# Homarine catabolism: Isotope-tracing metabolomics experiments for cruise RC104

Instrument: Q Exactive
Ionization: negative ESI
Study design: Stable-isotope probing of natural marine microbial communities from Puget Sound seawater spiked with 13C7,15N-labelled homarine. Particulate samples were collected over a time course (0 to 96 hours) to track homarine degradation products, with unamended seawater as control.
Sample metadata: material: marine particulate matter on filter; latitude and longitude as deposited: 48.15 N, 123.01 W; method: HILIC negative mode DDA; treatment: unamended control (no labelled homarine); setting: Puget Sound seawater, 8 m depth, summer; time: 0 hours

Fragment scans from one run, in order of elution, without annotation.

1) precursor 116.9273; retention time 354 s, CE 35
56.9611,"1" 57.0333,"1" 63.0457,"1" 69.0100,"1" 71.0489,"1" 73.0282,"2" 90.0085,"2" 99.9245,"19" 110.8927,"1" 116.9274,"100"

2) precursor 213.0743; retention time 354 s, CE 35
63.9612,"10" 64.9690,"21" 65.9684,"1" 66.9648,"1" 92.0493,"3" 93.0527,"3" 136.0427,"3" 137.0462,"2" 141.0005,"4" 142.0041,"5" 146.0964,"1" 147.0999,"7" 148.1122,"2" 149.1155,"11" 156.0116,"2" 157.0151,"2" 213.0779,"100"

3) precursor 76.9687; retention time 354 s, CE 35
59.9661,"3" 59.9841,"4" 76.9688,"100"

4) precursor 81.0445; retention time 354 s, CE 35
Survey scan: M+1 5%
64.0181,"5" 65.0133,"18" 81.0446,"100"

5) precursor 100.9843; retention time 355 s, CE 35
56.9945,"100" 58.0286,"30" 58.9796,"20" 60.9919,"46" 74.9925,"85" 76.0151,"21" 84.9500,"25"

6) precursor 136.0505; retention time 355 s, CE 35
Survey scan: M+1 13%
63.9612,"30" 65.0133,"47" 65.8980,"27" 65.9973,"52" 66.9379,"28" 76.0834,"29" 118.0399,"33" 136.0506,"100"

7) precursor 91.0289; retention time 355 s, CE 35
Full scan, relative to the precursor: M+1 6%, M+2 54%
50.0024,"23" 59.0126,"6" 59.9661,"3" 64.0180,"5" 65.0132,"2" 74.9895,"15" 75.9609,"3" 86.8927,"1" 91.0289,"100"

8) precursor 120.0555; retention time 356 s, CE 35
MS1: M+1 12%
57.0330,"2" 61.9872,"9" 65.0132,"4" 69.8863,"2" 72.9059,"2" 79.0288,"4" 80.0074,"2" 93.0335,"2" 94.0268,"2" 120.0555,"100"

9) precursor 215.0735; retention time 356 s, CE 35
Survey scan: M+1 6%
64.9691,"1" 65.9570,"11" 65.9654,"1" 66.9648,"23" 92.0492,"2" 93.0526,"4" 126.9040,"1" 138.0386,"3" 139.0420,"2" 142.9963,"4" 143.9999,"5" 144.0080,"4" 147.0999,"8" 149.1156,"14" 158.0076,"1" 159.0111,"2" 172.0034,"1" 215.0736,"100"

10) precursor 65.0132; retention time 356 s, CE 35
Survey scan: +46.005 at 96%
55.9218,"1" 65.0133,"100"

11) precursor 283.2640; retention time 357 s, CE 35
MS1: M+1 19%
283.2642,"100"

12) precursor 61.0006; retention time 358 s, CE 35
60.9919,"100"

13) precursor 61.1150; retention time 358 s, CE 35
60.9918,"100"

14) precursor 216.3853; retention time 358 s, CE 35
65.9570,"14" 66.9649,"37" 68.9641,"17" 68.9690,"23" 70.0578,"11" 87.9053,"12" 92.0492,"16" 94.0286,"35" 126.9038,"14" 133.9057,"12" 144.0004,"13" 144.0080,"100" 145.0111,"17" 146.0969,"17" 148.1119,"26" 176.0323,"90"

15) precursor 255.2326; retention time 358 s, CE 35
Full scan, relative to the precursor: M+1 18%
214.4319,"1" 255.2328,"100"

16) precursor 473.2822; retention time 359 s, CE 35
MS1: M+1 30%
61.9871,"1" 72.8828,"1" 72.9622,"1" 94.1219,"1" 104.1206,"1" 131.9875,"1" 133.9220,"1" 134.0272,"1" 148.0587,"1" 153.1369,"1" 205.1593,"7" 218.0443,"3" 457.2519,"4" 461.9948,"1" 473.2826,"100"

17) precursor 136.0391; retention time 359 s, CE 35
63.9612,"97" 64.9689,"80" 65.0132,"86" 72.8778,"88" 72.9478,"67" 72.9686,"70" 94.0397,"97" 98.9658,"74" 106.0400,"79" 109.0396,"97" 118.0400,"91" 136.0392,"100"

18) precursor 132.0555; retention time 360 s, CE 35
65.0133,"24" 67.0289,"65" 70.0941,"10" 77.0133,"16" 81.0445,"15" 91.0289,"100" 93.0001,"23" 105.0446,"28" 110.0011,"9" 132.0556,"96"

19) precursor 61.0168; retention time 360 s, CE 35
60.9919,"100"

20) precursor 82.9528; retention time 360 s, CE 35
66.9580,"5" 82.9529,"100"

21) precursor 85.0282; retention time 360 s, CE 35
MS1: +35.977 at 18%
68.9551,"48" 77.0157,"8" 85.0282,"100"

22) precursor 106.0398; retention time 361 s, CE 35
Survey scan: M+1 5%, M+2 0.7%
59.9954,"1" 64.0180,"11" 65.0133,"14" 79.0288,"1" 106.0398,"100"

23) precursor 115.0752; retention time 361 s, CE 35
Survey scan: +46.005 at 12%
59.0126,"17" 65.0133,"5" 70.0651,"4" 71.0126,"9" 71.0490,"12" 73.0395,"13" 97.9303,"8" 108.9165,"4" 115.0752,"100"

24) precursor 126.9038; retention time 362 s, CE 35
53.8966,"1" 66.9076,"1" 76.0125,"1" 126.9039,"100"

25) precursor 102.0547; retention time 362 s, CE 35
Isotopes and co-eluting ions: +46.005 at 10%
56.9567,"6" 61.9871,"49" 63.9689,"5" 73.0283,"77" 102.0549,"100"

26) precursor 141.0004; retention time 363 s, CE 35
63.9612,"31" 64.0891,"5" 66.9624,"4" 67.9919,"5" 74.9926,"100" 93.0332,"7" 93.1051,"5" 141.0005,"29"

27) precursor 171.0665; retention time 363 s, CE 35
50.0791,"7" 62.8950,"6" 62.9349,"6" 65.0134,"20" 65.0152,"7" 76.8774,"7" 79.9561,"98" 89.0135,"11" 96.9589,"48" 105.0447,"23" 127.0756,"21" 127.1119,"16" 130.0403,"8" 144.0559,"29" 171.0668,"100"

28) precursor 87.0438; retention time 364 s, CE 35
56.1790,"4" 58.5365,"3" 59.3332,"4" 68.7455,"4" 69.6304,"3" 87.0439,"100"

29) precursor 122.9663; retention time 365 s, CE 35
56.9946,"59" 58.0286,"20" 59.9840,"21" 70.0355,"12" 81.0445,"100" 82.0285,"26"

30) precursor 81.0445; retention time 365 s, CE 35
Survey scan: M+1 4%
64.0180,"5" 65.0133,"19" 81.0446,"100"

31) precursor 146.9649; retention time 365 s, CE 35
61.9871,"100"

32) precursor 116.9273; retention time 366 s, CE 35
57.0335,"1" 71.0490,"1" 73.0283,"2" 90.0084,"2" 99.9245,"19" 116.9274,"100"

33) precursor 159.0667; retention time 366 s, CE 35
61.9872,"28" 65.0134,"28" 74.9926,"9" 78.9177,"100" 90.0087,"5" 91.0290,"8" 93.0527,"14" 106.0401,"18" 107.1337,"4" 113.0600,"4" 113.0958,"6" 115.0754,"10" 118.0401,"8" 118.9412,"25" 119.0478,"5" 132.0558,"24" 133.0513,"4" 136.9518,"7" 141.0545,"5" 159.0665,"32"

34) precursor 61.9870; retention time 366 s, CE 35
61.9872,"100" 61.9951,"16"

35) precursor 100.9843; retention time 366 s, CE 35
56.9946,"100" 58.0286,"34" 60.9918,"35" 73.0360,"21" 74.8961,"18" 74.9926,"86"

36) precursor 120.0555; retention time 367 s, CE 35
61.9871,"8" 63.9300,"2" 65.9972,"2" 103.9190,"5" 117.0463,"3" 120.0556,"100"

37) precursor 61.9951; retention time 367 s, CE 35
61.9871,"100" 61.9951,"17"

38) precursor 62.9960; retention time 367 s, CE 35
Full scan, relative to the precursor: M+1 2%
62.9961,"100"

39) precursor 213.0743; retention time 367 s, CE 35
63.9612,"10" 64.9690,"21" 65.9684,"2" 66.9648,"1" 92.0493,"3" 93.0527,"3" 136.0427,"3" 137.0464,"2" 141.0005,"4" 142.0041,"5" 146.0964,"1" 147.0999,"8" 148.1121,"1" 149.1155,"12" 156.0115,"2" 157.0152,"2" 213.0780,"100"

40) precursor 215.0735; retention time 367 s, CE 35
65.9570,"12" 66.9648,"22" 92.0493,"2" 93.0527,"4" 93.9758,"1" 138.0385,"2" 139.0419,"1" 142.9966,"4" 143.9998,"5" 144.0080,"5" 147.0999,"9" 149.1156,"14" 158.0075,"2" 159.0110,"2" 171.0192,"1" 171.1018,"1" 176.0322,"1" 215.0737,"100"

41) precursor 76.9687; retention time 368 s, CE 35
59.9661,"3" 59.9841,"3" 76.9688,"100"

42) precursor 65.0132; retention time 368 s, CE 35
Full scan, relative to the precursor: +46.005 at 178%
64.0055,"3" 64.9690,"2" 65.0133,"100"

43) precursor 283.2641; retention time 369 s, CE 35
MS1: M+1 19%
283.2644,"100"

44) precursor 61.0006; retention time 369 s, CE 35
60.9919,"100"

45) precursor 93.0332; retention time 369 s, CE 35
65.0133,"3" 65.0385,"2" 65.9973,"1" 70.0490,"1" 73.0103,"5" 73.0783,"1" 74.9896,"1" 84.8824,"1" 93.0334,"100"

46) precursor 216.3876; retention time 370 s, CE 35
63.9804,"8" 66.9648,"15" 68.9640,"13" 68.9691,"12" 94.0286,"59" 110.0600,"23" 132.8824,"9" 144.0081,"100" 145.0008,"15" 145.0112,"11" 146.0961,"11" 148.1127,"10" 150.1189,"10" 152.0345,"11" 163.1336,"8" 176.0322,"78" 177.0353,"11" 205.1203,"9"

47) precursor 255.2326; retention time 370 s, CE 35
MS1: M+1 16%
255.2327,"100"

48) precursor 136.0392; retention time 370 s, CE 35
65.0132,"100" 65.9973,"88" 72.9231,"72" 93.0331,"65" 109.0393,"59" 136.0390,"92"

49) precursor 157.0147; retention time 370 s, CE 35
65.0133,"7" 74.9926,"7" 78.9721,"5" 79.9563,"2" 79.9799,"6" 89.0133,"3" 90.9701,"29" 91.0290,"4" 92.0494,"15" 93.0527,"62" 113.0597,"2" 113.0961,"3" 115.0291,"8" 130.0400,"23" 134.9721,"3" 157.0152,"100"

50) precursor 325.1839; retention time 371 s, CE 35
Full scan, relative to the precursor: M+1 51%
103.8685,"1" 136.0397,"1" 166.0535,"3" 183.0115,"18" 184.0195,"3" 203.0064,"1" 212.1075,"2" 222.1242,"3" 276.0710,"1" 325.1844,"100"

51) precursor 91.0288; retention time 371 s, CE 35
50.0024,"22" 59.0126,"10" 59.9661,"4" 64.0181,"6" 72.9730,"1" 74.9896,"26" 75.0263,"1" 75.9610,"3" 91.0290,"100"
